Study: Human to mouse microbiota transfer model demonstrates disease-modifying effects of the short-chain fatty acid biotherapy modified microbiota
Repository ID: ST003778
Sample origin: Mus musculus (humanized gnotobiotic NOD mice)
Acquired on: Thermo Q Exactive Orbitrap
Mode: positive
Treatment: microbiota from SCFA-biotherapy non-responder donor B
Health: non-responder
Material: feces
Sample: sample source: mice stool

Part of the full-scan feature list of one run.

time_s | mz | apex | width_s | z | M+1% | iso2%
766 | 198.088 | 5.4e6 | 19 | - | - | -
767 | 411.057 | 5.4e6 | 59 | 1 | 21 | -
768 | 124.039 | 1.5e7 | 15 | - | - | -
768 | 190.144 | 1.5e7 | 14 | - | - | -
768 | 220.118 | 1.2e7 | 35 | - | - | -
769 | 256.082 | 7.4e7 | 15 | 1 | 13 | 2
769 | 156.077 | 6.1e6 | 16 | - | - | -
770 | 174.077 | 1.4e7 | 30 | 1 | 11 | -
771 | 272.113 | 2.6e7 | 16 | - | - | -
771 | 260.197 | 8.5e6 | 20 | 1 | 17 | -
774 | 264.108 | 9.0e6 | 33 | - | - | -
775 | 164.092 | 2.2e7 | 17 | 1 | 9 | -
775 | 290.137 | 7.5e6 | 39 | - | - | -
776 | 160.120 | 8.3e6 | 13 | - | - | -
777 | 328.115 | 7.3e6 | 16 | 1 | 18 | -
777 | 492.169 | 7.0e6 | 19 | 1 | 22 | -
778 | 160.134 | 1.1e9 | 13 | 1 | 9 | -
778 | 277.090 | 1.2e7 | 19 | 1 | 10 | -
778 | 319.100 | 7.9e6 | 55 | - | - | -
779 | 160.110 | 9.0e6 | 5 | - | - | -
780 | 205.082 | 1.6e7 | 52 | 1 | 9 | -
780 | 282.119 | 1.0e7 | 25 | 1 | 12 | -
780 | 160.145 | 7.7e6 | 5 | - | - | -
780 | 160.159 | 6.3e6 | 5 | - | - | -
781 | 146.118 | 1.9e8 | 13 | 1 | 8 | -
781 | 182.082 | 1.4e8 | 17 | 1 | 10 | 1
781 | 134.081 | 2.6e7 | 15 | 1 | 6 | 46
781 | 165.055 | 1.9e7 | 17 | - | - | -
781 | 206.103 | 7.1e6 | 44 | - | - | -
782 | 284.125 | 1.0e7 | 21 | 1 | 18 | -
785 | 247.129 | 5.8e6 | 54 | - | - | -
788 | 276.120 | 3.9e7 | 27 | 1 | 11 | -
788 | 281.150 | 5.9e6 | 15 | 1 | 31 | -
791 | 166.054 | 1.7e7 | 17 | - | - | -
794 | 274.188 | 6.5e6 | 20 | 1 | 15 | -
796 | 320.146 | 6.9e6 | 41 | - | - | -
798 | 258.109 | 1.4e7 | 22 | - | - | -
799 | 176.092 | 6.3e7 | 18 | 1 | 7 | -
799 | 175.108 | 1.6e7 | 21 | - | - | -
799 | 246.109 | 1.1e7 | 17 | - | - | -
799 | 203.140 | 6.7e6 | 16 | 1 | 11 | -
800 | 246.182 | 5.5e6 | 17 | 1 | 11 | -
801 | 315.155 | 9.1e6 | 19 | 1 | 17 | -
802 | 337.137 | 7.7e6 | 17 | 1 | 21 | -
802 | 248.113 | 7.2e6 | 57 | 1 | 10 | -
803 | 262.141 | 5.7e6 | 16 | 1 | 11 | -
803 | 428.142 | 5.5e6 | 17 | 1 | 21 | -
807 | 259.129 | 9.9e6 | 45 | - | - | -
809 | 326.145 | 8.8e6 | 49 | - | - | -
811 | 240.087 | 4.5e7 | 14 | 1 | 13 | 1
811 | 260.125 | 2.8e7 | 37 | 1 | 11 | -
811 | 442.271 | 4.0e7 | 46 | 1 | 29 | 5
811 | 258.098 | 2.4e7 | 18 | 1 | 11 | -
811 | 370.198 | 6.1e6 | 15 | 1 | 21 | -
811 | 323.183 | 5.7e6 | 23 | - | - | -
813 | 286.140 | 8.5e6 | 16 | 1 | 13 | -
813 | 243.146 | 8.4e6 | 19 | 1 | 12 | -
816 | 277.140 | 1.0e7 | 38 | 1 | 10 | -
816 | 364.148 | 7.3e6 | 18 | - | - | -
817 | 365.182 | 3.9e7 | 17 | 1 | 22 | 3
817 | 342.166 | 1.4e7 | 21 | 1 | 19 | -
818 | 239.140 | 5.7e6 | 16 | 1 | 13 | -
820 | 314.109 | 6.2e6 | 29 | 1 | 16 | -
822 | 130.087 | 6.8e6 | 18 | 1 | 9 | -
824 | 168.077 | 2.0e8 | 18 | 1 | 8 | -
824 | 283.141 | 1.4e7 | 18 | - | - | -
825 | 162.077 | 7.6e6 | 43 | - | - | -
825 | 140.035 | 6.5e6 | 33 | - | - | -
829 | 241.130 | 1.3e7 | 15 | - | - | -
829 | 205.119 | 7.3e6 | 17 | 1 | 11 | -
831 | 134.081 | 7.4e6 | 18 | - | - | -
834 | 272.125 | 7.4e7 | 16 | 1 | 12 | -
837 | 252.108 | 4.1e7 | 65 | - | - | -
837 | 306.119 | 1.7e7 | 24 | 1 | 13 | -
837 | 234.098 | 1.2e7 | 30 | - | - | -
841 | 250.129 | 1.3e7 | 18 | 1 | 11 | -
842 | 104.071 | 1.3e7 | 16 | - | - | -
842 | 285.145 | 8.5e6 | 16 | - | - | -
844 | 238.072 | 6.4e6 | 28 | 1 | 13 | -
845 | 258.110 | 1.5e7 | 15 | 1 | 10 | 7
846 | 192.066 | 7.8e6 | 28 | - | - | -
849 | 205.083 | 1.7e7 | 20 | 1 | 9 | -
852 | 224.113 | 3.1e7 | 73 | - | - | -
852 | 236.114 | 7.1e6 | 24 | - | - | -
852 | 130.098 | 5.7e6 | 81 | - | - | -
853 | 297.145 | 5.7e6 | 15 | 1 | 22 | -
853 | 288.108 | 5.8e7 | 17 | 1 | 14 | 1
853 | 273.145 | 9.1e6 | 16 | 1 | 13 | -
854 | 291.156 | 2.5e7 | 16 | 1 | 13 | 2
854 | 176.092 | 7.9e6 | 32 | 1 | 12 | -
854 | 146.082 | 6.2e6 | 19 | - | - | -
858 | 295.114 | 1.4e7 | 21 | - | - | -
858 | 308.134 | 7.8e6 | 27 | - | - | -
859 | 276.144 | 1.6e7 | 20 | - | - | -
859 | 269.150 | 6.5e6 | 22 | 1 | 19 | -
863 | 301.152 | 1.2e7 | 18 | 1 | 14 | 7
863 | 239.140 | 1.1e7 | 15 | 1 | 13 | -
864 | 307.150 | 2.6e7 | 22 | 1 | 14 | 2
865 | 190.072 | 2.4e7 | 18 | 1 | 9 | -
865 | 203.140 | 1.5e7 | 20 | - | - | -
